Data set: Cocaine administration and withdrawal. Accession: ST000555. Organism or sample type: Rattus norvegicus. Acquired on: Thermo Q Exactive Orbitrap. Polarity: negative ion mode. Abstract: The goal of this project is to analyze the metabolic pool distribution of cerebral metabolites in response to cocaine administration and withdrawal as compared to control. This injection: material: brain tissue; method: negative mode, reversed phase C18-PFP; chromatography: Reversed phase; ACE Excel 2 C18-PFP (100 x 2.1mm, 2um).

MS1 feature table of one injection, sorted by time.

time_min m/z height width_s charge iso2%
5.22 416.7 1.0e4 3 - -
5.22 688.6 3.0e4 2 - -
5.22 883.1 2.9e4 5 - -
5.22 413.2 1.9e4 2 - -
5.22 516.1 1.7e4 2 - -
5.22 473.4 1.6e4 5 - -
5.22 946.3 1.6e4 3 - -
5.22 815.4 1.6e4 4 - -
5.22 949.3 1.5e4 4 - -
5.22 335.3 1.4e4 3 - -
5.22 707.3 1.2e4 2 - -
5.22 404.2 9.7e3 4 - -
5.22 800.4 9.0e3 5 - -
5.22 85.0 7.7e3 3 - -
5.22 738.4 6.9e3 6 - -
5.22 553.3 6.2e3 3 - -
5.22 539.5 6.1e3 5 - -
5.22 467.4 5.9e3 4 - -
5.22 231.2 5.7e3 3 - -
5.22 737.3 5.6e3 11 - -
5.22 159.1 5.3e3 2 - -
5.23 450.6 4.2e4 2 - -
5.23 497.3 4.1e4 2 - -
5.23 867.3 3.8e4 5 - -
5.23 402.2 3.2e4 3 - -
5.23 522.6 2.9e4 3 - -
5.23 449.4 2.5e4 2 - -
5.23 370.6 2.4e4 2 - -
5.23 228.9 2.3e4 2 - -
5.23 658.8 2.2e4 2 - -
5.23 375.2 2.1e4 4 - -
5.23 717.7 2.1e4 6 1 -
5.23 848.0 2.1e4 2 - -
5.23 546.0 2.1e4 3 1 -
5.23 930.7 2.0e4 4 - -
5.23 327.3 1.8e4 4 - -
5.23 856.4 1.6e4 3 - -
5.23 730.0 1.6e4 2 - -
5.23 904.4 1.6e4 4 - -
5.23 782.2 1.6e4 4 1 -
